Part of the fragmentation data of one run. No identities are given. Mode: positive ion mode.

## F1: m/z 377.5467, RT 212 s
87.044 5
89.060 50
102.068 11
107.070 5
131.071 5
133.086 100
146.094 9
155.098 12
164.105 15
168.108 6
177.113 74
199.122 7
221.141 15
239.151 5
265.168 9
283.177 14
327.198 8
371.225 9

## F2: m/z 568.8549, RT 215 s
89.060 52
130.060 14
133.086 100
175.091 21
177.111 43
186.122 13
188.104 13
221.142 39
239.150 21
243.156 14
252.165 13
263.151 16
309.191 14
327.197 21
413.871 13
439.537 13
513.188 15
568.859 28

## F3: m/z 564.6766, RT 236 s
89.060 68
107.074 6
117.090 8
131.071 6
133.086 100
146.094 11
155.099 15
164.104 6
175.098 8
177.113 77
199.125 12
219.122 6
221.139 44
243.146 7
265.167 10
283.176 9
309.192 7
327.201 13

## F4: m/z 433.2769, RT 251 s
87.045 7
89.061 11
95.052 5
117.092 5
124.083 7
148.055 5
161.129 5
174.073 7
187.148 5
189.046 10
215.131 6
227.101 8
272.088 5
327.196 7
393.212 6
398.262 5
422.198 5
433.279 100

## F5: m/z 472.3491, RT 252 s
103.074 9
117.089 13
133.083 7
147.109 17
168.103 12
205.166 8
207.131 6
219.162 9
258.876 6
263.191 14
273.045 12
321.122 11
396.854 8
438.261 9
448.856 11
463.811 14
470.766 9
472.351 100

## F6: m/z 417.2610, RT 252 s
89.061 36
103.076 100
147.102 36
161.119 49
177.114 76
195.113 52
224.142 34
231.084 40
253.083 36
253.167 44
272.882 33
297.207 36
341.838 35
347.270 51
371.249 40
399.245 35
407.277 38
415.671 41

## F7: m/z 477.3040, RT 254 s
89.061 7
92.064 4
134.093 4
147.102 5
182.047 5
183.077 5
194.037 4
221.138 5
230.944 5
233.075 7
279.103 5
328.910 5
336.659 5
410.825 5
451.352 5
461.273 6
467.737 6
477.303 100

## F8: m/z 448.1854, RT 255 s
89.063 14
103.075 65
104.081 12
107.086 13
131.076 21
133.086 23
147.105 29
159.099 12
161.117 15
162.986 14
177.113 23
227.097 13
233.152 14
271.206 13
303.185 12
321.017 12
360.368 16
448.184 100

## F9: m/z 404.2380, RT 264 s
87.044 4
103.075 24
133.087 25
151.082 5
165.103 4
180.110 5
191.128 4
202.111 7
224.129 4
241.141 5
246.144 4
285.168 4
364.222 6
401.733 9
401.786 4
402.231 11
402.262 6
404.241 100

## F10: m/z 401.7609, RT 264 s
81.033 14
103.077 100
117.092 75
131.106 36
133.087 53
145.086 16
147.104 75
161.117 12
168.077 13
173.117 19
177.119 22
191.129 17
209.138 15
223.150 21
233.069 15
253.165 20
297.193 12
359.200 12

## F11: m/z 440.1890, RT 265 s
103.078 4
133.088 5
147.106 7
161.131 5
177.114 5
186.992 7
189.164 9
217.159 5
232.997 12
251.005 6
263.164 5
349.005 6
367.019 12
407.328 5
409.035 5
431.184 17
431.682 6
440.188 100

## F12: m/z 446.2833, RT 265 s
89.060 18
103.076 100
117.092 52
133.087 32
147.102 48
158.092 11
161.116 11
177.113 39
178.118 7
180.105 9
191.130 15
202.116 11
205.143 9
209.127 10
221.140 7
224.138 7
238.152 8
268.157 9

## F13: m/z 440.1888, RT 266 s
103.074 27
133.087 9
147.102 8
152.986 11
158.997 16
175.149 7
177.117 14
214.985 9
232.993 12
235.175 8
275.006 8
349.009 11
367.018 16
407.332 11
409.040 9
431.182 28
435.330 9
440.189 100

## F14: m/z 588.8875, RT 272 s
85.064 7
89.060 9
103.076 100
117.091 29
133.086 29
147.103 44
161.117 13
177.113 20
187.115 7
191.128 10
221.137 12
222.155 8
267.185 6
297.184 7
367.232 6
421.241 6
586.986 7
587.352 9

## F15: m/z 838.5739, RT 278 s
89.061 1
103.076 13
104.081 1
117.093 7
133.085 4
143.109 1
147.102 8
161.119 2
175.094 1
177.115 2
235.156 1
249.168 1
253.139 1
279.181 1
311.211 1
715.431 1
829.444 1
838.572 100

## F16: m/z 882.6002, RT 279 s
87.045 1
103.077 10
117.091 8
123.078 1
129.091 2
131.105 2
133.085 2
147.104 6
148.104 2
177.112 5
185.041 1
191.133 4
279.180 1
325.202 1
381.249 1
632.588 1
879.486 1
882.599 100

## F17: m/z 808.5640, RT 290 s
103.076 10
117.091 13
133.086 2
143.106 1
147.101 5
161.120 5
173.116 1
175.136 2
191.129 1
205.142 1
237.165 1
249.177 1
279.183 1
281.198 1
293.199 1
437.342 2
438.346 1
808.563 100

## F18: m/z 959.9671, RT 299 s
419.188 20
440.000 21
503.097 21
563.030 15
636.048 22
641.256 18
654.618 25
700.615 19
707.572 16
710.905 18
714.438 29
757.749 18
761.078 18
777.329 16
816.607 23
840.992 17
906.942 21
959.972 100

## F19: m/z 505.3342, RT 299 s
99.046 12
103.078 29
104.088 12
117.091 13
133.087 24
145.049 12
177.114 29
191.120 13
253.160 15
274.115 12
276.143 11
276.877 13
445.168 12
460.273 13
471.504 14
489.257 13
503.831 28
505.331 100

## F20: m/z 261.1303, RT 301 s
145.103 2
212.099 10
217.055 15
241.131 8
241.898 4
243.173 18
252.125 21
261.130 100

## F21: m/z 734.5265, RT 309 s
103.077 7
117.092 8
118.094 1
131.105 3
147.103 3
161.118 4
175.134 4
177.116 1
205.145 2
219.161 2
223.161 1
237.172 1
263.187 1
307.214 1
321.229 1
513.337 1
717.500 1
734.526 100

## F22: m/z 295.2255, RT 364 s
107.088 4
108.135 4
123.080 3
131.083 3
136.007 3
141.128 3
195.137 3
210.149 6
215.084 1
243.209 5
266.153 1
273.134 8
277.220 7
293.214 3
295.223 100

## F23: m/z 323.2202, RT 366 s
95.093 1
96.088 1
125.125 1
174.083 1
263.251 1
277.045 1
277.099 3
300.895 1
301.909 1
305.267 1
307.097 1
309.907 1
321.241 15
323.220 100

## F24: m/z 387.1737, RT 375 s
99.118 4
136.923 5
153.074 7
154.929 7
172.947 6
190.954 23
269.184 5
333.135 10
334.682 6
351.138 6
352.145 6
360.871 4
369.163 100
370.168 14
371.160 7
371.214 5
385.297 6
387.171 43

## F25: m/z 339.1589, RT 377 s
105.032 5
142.938 9
173.001 6
196.087 5
201.185 9
207.058 6
225.107 7
233.069 6
240.143 7
253.100 7
283.140 8
305.242 5
309.129 7
314.138 6
334.150 5
337.102 12
337.242 7
339.159 100

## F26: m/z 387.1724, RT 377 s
136.927 7
172.943 14
190.953 12
193.194 6
206.958 6
208.963 5
230.148 6
258.243 9
258.863 6
330.211 5
333.157 8
351.155 15
353.220 5
369.163 100
370.160 10
371.158 10
385.285 19
387.175 66

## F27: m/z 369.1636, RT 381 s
152.155 16
156.080 22
172.944 38
174.074 17
179.992 16
190.954 27
206.119 16
208.970 20
253.179 17
261.946 16
276.803 20
291.232 16
304.199 14
323.313 29
324.882 14
328.072 18
351.154 14
369.159 100

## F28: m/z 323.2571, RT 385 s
107.084 7
111.086 10
121.979 3
141.166 11
149.010 4
183.074 10
224.052 9
241.069 6
268.163 10
268.188 10
283.282 9
284.266 4
285.177 6
286.255 7
292.144 10
303.185 8
306.182 5
323.255 100

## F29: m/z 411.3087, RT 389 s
103.080 4
120.995 4
147.103 5
193.154 4
203.252 3
232.119 4
263.130 3
308.295 3
309.289 5
316.092 4
321.208 4
331.225 5
348.319 3
377.302 5
391.892 4
409.287 7
409.765 4
411.308 100

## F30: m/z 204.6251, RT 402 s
94.064 19
95.082 25
109.101 26
111.080 19
127.111 16
129.091 25
131.002 87
135.116 18
149.011 100
149.129 15
164.152 22
167.023 50
169.082 18
187.120 19
193.117 74
194.118 11
202.120 23
203.063 5

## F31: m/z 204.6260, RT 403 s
83.085 14
95.085 19
97.104 13
116.984 18
117.961 18
131.004 18
135.121 18
140.112 18
149.015 59
150.017 14
167.022 100
168.027 16
178.996 36
185.043 19
194.134 46
202.121 17

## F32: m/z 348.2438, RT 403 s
97.067 31
131.001 30
143.110 30
151.150 46
220.212 31
223.046 31
237.222 80
293.178 35
301.895 37
308.917 31
309.177 34
312.320 29
316.024 39
329.218 34
329.265 73
330.270 35
338.892 35
348.241 100

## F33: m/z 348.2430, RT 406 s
112.024 15
121.029 11
121.100 33
122.107 13
131.001 13
149.008 17
223.044 19
237.226 87
237.263 10
255.239 11
293.180 44
311.190 86
311.260 26
312.186 11
329.200 69
329.265 37
330.273 21
348.244 100

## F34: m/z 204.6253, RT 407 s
93.069 10
97.062 18
131.000 41
133.075 26
135.031 25
141.128 29
149.013 100
167.024 60
169.031 11
169.163 31
193.116 22
193.217 29

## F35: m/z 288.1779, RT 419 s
95.086 20
97.102 10
156.015 13
183.081 49
184.084 13
185.048 11
189.043 12
207.055 16
221.088 10
225.066 11
229.223 10
233.072 24
251.076 25
255.228 33
266.711 14
275.206 49
277.100 16
288.180 100

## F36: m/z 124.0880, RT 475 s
93.957 4
124.088 100

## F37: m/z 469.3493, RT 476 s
109.102 9
158.969 8
323.319 5
402.932 2
451.351 5
452.867 4
467.324 3
467.370 4
467.837 7
469.346 100

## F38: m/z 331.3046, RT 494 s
147.085 8
149.054 3
233.903 7
252.837 10
271.121 2
284.820 5
295.225 8
297.010 2
308.806 8
308.903 5
313.285 7
314.298 10
329.238 7
329.287 8
331.303 100

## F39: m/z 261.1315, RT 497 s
238.918 9
261.128 100

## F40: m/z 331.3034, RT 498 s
99.061 18
113.079 13
124.097 9
128.101 15
131.087 15
135.085 15
147.107 14
149.101 11
162.908 34
244.089 9
247.868 14
308.893 27
313.285 8
314.292 18
329.194 12
331.302 100

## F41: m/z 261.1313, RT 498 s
80.945 87
95.007 23
196.868 96
219.905 64
220.868 91
243.172 100

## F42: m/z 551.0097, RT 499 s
115.964 79
129.093 50
133.087 50
232.134 42
257.917 44
282.273 45
297.271 36
298.285 42
335.013 42
465.742 35
480.977 41
527.980 100
529.497 52
538.007 40
539.505 69
548.344 38
548.819 56
549.173 43

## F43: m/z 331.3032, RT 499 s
99.060 28
155.134 46
162.906 24
182.044 38
217.075 28
236.248 28
276.100 26
285.260 21
308.897 37
313.291 20
313.892 35
329.189 26
331.303 100

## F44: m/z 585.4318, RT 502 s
89.061 12
133.081 8
164.108 12
177.108 12
195.088 8
195.881 9
265.162 12
267.225 11
284.816 10
287.148 9
309.281 8
325.809 10
400.795 10
442.241 12
445.227 8
471.815 8
583.089 12
585.434 100

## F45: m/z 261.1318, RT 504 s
177.866 100
189.161 40

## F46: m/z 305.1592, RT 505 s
205.890 10
235.820 7
238.876 7
243.227 14
286.279 6
289.280 9
305.157 100

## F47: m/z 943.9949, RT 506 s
135.115 20
299.147 24
306.255 18
400.728 15
535.418 19
588.484 20
591.360 22
696.921 15
847.667 17
861.005 15
865.123 19
870.014 21
903.819 20
913.628 17
923.670 15
940.724 15
941.590 50
943.985 100

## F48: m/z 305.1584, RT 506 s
154.032 2
235.036 9
236.997 3
262.891 8
263.906 7
265.885 8
280.904 6
305.159 100

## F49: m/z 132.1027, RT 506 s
86.099 42
109.020 29
115.964 34
118.126 6
118.963 25
119.941 14
132.105 100

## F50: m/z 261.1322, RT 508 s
82.946 10
125.134 18
173.872 13
219.125 12
220.873 11
225.906 11
261.134 100

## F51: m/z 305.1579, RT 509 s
108.964 15
113.059 18
172.077 6
235.898 10
244.234 4
255.886 9
281.902 27
289.179 8
305.162 100

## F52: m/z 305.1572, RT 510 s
93.068 10
156.888 10
163.897 3
189.031 11
204.046 9
253.721 3
254.006 6
254.223 6
254.285 6
258.893 11
263.882 13
280.901 7
282.898 6
285.280 7
286.016 11
303.306 6
305.156 100

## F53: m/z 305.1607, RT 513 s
150.962 11
163.908 18
204.860 8
215.887 13
254.234 4
262.890 20
281.851 7
305.159 100

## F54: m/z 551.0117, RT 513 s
178.095 57
207.930 57
214.022 46
215.079 48
241.152 55
261.121 47
320.926 57
384.363 43
454.924 62
492.933 58
512.681 55
518.346 42
526.483 60
527.994 60
528.487 43
537.510 100
537.994 79
544.805 47

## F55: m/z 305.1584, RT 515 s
107.964 9
111.010 7
162.909 7
171.136 6
173.160 6
200.081 6
202.118 7
253.891 12
263.887 6
281.900 4
281.998 8
286.901 7
289.280 8
305.158 100

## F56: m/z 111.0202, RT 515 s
97.026 100

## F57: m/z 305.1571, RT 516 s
158.946 4
223.859 4
245.898 5
256.226 6
280.902 4
282.903 3
289.103 7
305.155 100

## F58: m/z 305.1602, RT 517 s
139.083 13
167.139 4
188.095 6
210.893 8
218.935 7
222.870 5
281.904 7
303.165 5
305.156 100

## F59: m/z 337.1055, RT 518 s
319.281 8
320.287 13
335.216 4
335.261 14
337.106 100

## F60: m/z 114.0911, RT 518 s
79.054 12
114.092 100

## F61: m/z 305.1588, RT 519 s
133.085 7
194.877 4
205.095 7
222.867 8
233.881 5
238.908 2
262.889 16
280.905 5
283.910 7
305.156 100

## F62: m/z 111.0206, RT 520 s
88.004 100

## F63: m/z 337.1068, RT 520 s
233.150 18
237.049 27
251.015 17
319.234 24
335.173 12
335.215 8
337.105 100

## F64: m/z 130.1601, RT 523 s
113.028 14
130.159 100

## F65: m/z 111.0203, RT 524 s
107.014 100

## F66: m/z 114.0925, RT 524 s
111.514 16
114.091 100

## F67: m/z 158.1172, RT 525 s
95.088 100

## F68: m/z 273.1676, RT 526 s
121.097 3
183.074 17
214.066 12
216.787 6
254.146 18
255.165 14
273.166 100

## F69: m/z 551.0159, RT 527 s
117.963 53
133.975 33
199.093 31
283.200 32
283.262 51
286.820 41
310.278 31
437.234 38
521.703 31
527.993 100
528.995 33
529.488 44
532.488 31
535.524 35
537.007 100
537.489 48
537.528 34
549.342 43

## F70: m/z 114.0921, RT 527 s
113.072 12
114.093 100

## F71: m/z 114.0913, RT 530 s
113.069 12
114.033 9
114.091 100

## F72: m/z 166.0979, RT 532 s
124.096 24
125.081 18
126.063 20
138.063 10
149.080 27
150.100 28
166.101 100

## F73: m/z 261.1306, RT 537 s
148.961 6
181.065 6
184.100 7
214.895 7
220.997 9
228.896 2
243.883 5
261.133 100

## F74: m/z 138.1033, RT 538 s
110.071 11
138.101 100

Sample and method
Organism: Homo sapiens
Mass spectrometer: maXis
Study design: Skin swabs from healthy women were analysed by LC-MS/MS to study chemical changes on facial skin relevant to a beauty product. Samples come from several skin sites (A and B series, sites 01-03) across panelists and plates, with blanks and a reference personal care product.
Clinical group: healthy
Extract: ethanol-water 1:1
Method: C18 reverse phase, ESI positive, maXis
Material: facial skin swab
Data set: Shiseido skin samples
MassIVE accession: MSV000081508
